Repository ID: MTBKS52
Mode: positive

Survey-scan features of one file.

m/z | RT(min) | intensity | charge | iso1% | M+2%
184.981 | 7.39 | 8.3e0 | - | - | -
182.989 | 7.40 | 4.4e1 | - | - | -
109.029 | 7.40 | 5.1e0 | - | - | -
155.007 | 7.41 | 3.8e1 | - | - | -
140.961 | 7.41 | 5.1e0 | - | - | -
110.024 | 7.42 | 2.1e1 | - | - | -
303.888 | 7.42 | 8.1e0 | - | - | -
111.525 | 7.42 | 1.1e1 | - | - | -
100.017 | 7.42 | 6.1e0 | - | - | -
137.972 | 7.42 | 5.1e0 | - | - | -
143.962 | 7.44 | 1.0e1 | - | - | -
130.971 | 7.46 | 4.5e1 | - | - | -
111.990 | 7.46 | 2.2e1 | - | - | -
142.964 | 7.46 | 1.2e1 | - | - | -
101.076 | 7.46 | 6.1e0 | - | - | -
123.118 | 7.47 | 8.1e0 | - | - | -
131.981 | 7.47 | 5.1e0 | - | - | -
185.990 | 7.48 | 2.2e1 | - | - | -
111.520 | 7.48 | 1.1e1 | - | - | -
165.133 | 7.49 | 4.3e1 | - | - | -
147.121 | 7.49 | 2.9e1 | - | - | -
121.106 | 7.49 | 5.1e0 | - | - | -
123.126 | 7.51 | 6.1e0 | - | - | -
112.024 | 7.53 | 3.2e1 | - | - | -
107.081 | 7.53 | 8.1e0 | - | - | -
389.175 | 7.54 | 1.5e1 | - | - | -
149.138 | 7.55 | 4.5e1 | - | - | -
102.095 | 7.55 | 3.0e1 | - | - | -
159.123 | 7.55 | 2.7e1 | - | - | -
201.017 | 7.55 | 2.6e1 | - | - | -
718.425 | 7.55 | 2.2e1 | - | - | -
308.109 | 7.55 | 1.4e1 | - | - | -
253.076 | 7.55 | 1.0e1 | - | - | -
257.231 | 7.57 | 1.6e1 | - | - | -
165.138 | 7.58 | 3.8e1 | - | - | -
156.002 | 7.59 | 6.1e0 | - | - | -
211.136 | 7.59 | 9.1e0 | - | - | -
201.011 | 7.60 | 2.8e1 | - | - | -
115.967 | 7.60 | 1.5e1 | - | - | -
111.525 | 7.61 | 1.2e1 | - | - | -
155.002 | 7.62 | 3.5e1 | - | - | -
158.003 | 7.62 | 8.1e0 | - | - | -
111.985 | 7.63 | 2.1e1 | - | - | -
142.968 | 7.63 | 6.7e0 | - | - | -
165.989 | 7.63 | 5.1e0 | - | - | -
149.134 | 7.64 | 3.0e1 | - | - | -
213.156 | 7.64 | 1.3e1 | - | - | -
297.114 | 7.64 | 8.0e0 | - | - | -
135.123 | 7.65 | 2.3e1 | - | - | -
167.149 | 7.65 | 1.8e1 | - | - | -
172.001 | 7.65 | 8.1e0 | - | - | -
485.253 | 7.66 | 3.1e1 | - | - | -
119.090 | 7.66 | 2.6e1 | - | - | -
600.320 | 7.66 | 2.0e1 | - | - | -
215.169 | 7.66 | 9.9e0 | - | - | -
133.107 | 7.67 | 2.8e1 | - | - | -
307.101 | 7.67 | 2.5e1 | - | - | -
109.106 | 7.67 | 9.7e0 | - | - | -
117.964 | 7.67 | 6.1e0 | - | - | -
271.091 | 7.68 | 4.6e1 | - | - | -
114.970 | 7.68 | 1.1e1 | - | - | -
111.522 | 7.69 | 1.2e1 | - | - | -
227.131 | 7.69 | 1.0e1 | - | - | -
199.021 | 7.70 | 6.1e0 | - | - | -
169.986 | 7.73 | 1.4e1 | - | - | -
201.014 | 7.74 | 3.1e1 | - | - | -
241.892 | 7.74 | 1.4e1 | - | - | -
197.162 | 7.76 | 4.3e1 | - | - | -
107.071 | 7.77 | 6.1e0 | - | - | -
100.014 | 7.78 | 6.1e0 | - | - | -
101.073 | 7.78 | 6.1e0 | - | - | -
278.096 | 7.78 | 5.1e0 | - | - | -
149.958 | 7.79 | 1.2e1 | - | - | -
112.517 | 7.79 | 5.1e0 | - | - | -
182.990 | 7.80 | 3.7e1 | - | - | -
184.992 | 7.80 | 1.4e1 | - | - | -
158.010 | 7.81 | 1.2e1 | - | - | -
391.299 | 7.81 | 6.1e0 | - | - | -
133.106 | 7.81 | 6.1e0 | - | - | -
100.511 | 7.83 | 1.8e1 | - | - | -
155.004 | 7.84 | 4.3e1 | - | - | -
130.973 | 7.84 | 4.1e1 | - | - | -
114.974 | 7.84 | 1.0e1 | - | - | -
186.969 | 7.86 | 3.2e1 | - | - | -
149.962 | 7.86 | 1.0e1 | - | - | -
145.941 | 7.87 | 1.2e1 | - | - | -
111.528 | 7.87 | 1.1e1 | - | - | -
531.309 | 7.88 | 3.2e1 | - | - | -
154.999 | 7.89 | 3.7e1 | - | - | -
569.337 | 7.89 | 8.1e0 | - | - | -
301.263 | 7.90 | 4.4e1 | - | - | -
257.230 | 7.90 | 2.3e1 | - | - | -
607.317 | 7.90 | 1.6e1 | - | - | -
112.523 | 7.90 | 7.1e0 | - | - | -
258.241 | 7.90 | 6.1e0 | - | - | -
391.288 | 7.91 | 5.1e0 | - | - | -
201.017 | 7.92 | 3.1e1 | - | - | -
102.093 | 7.92 | 2.7e1 | - | - | -
505.290 | 7.92 | 1.8e1 | - | - | -
547.301 | 7.92 | 1.4e1 | - | - | -
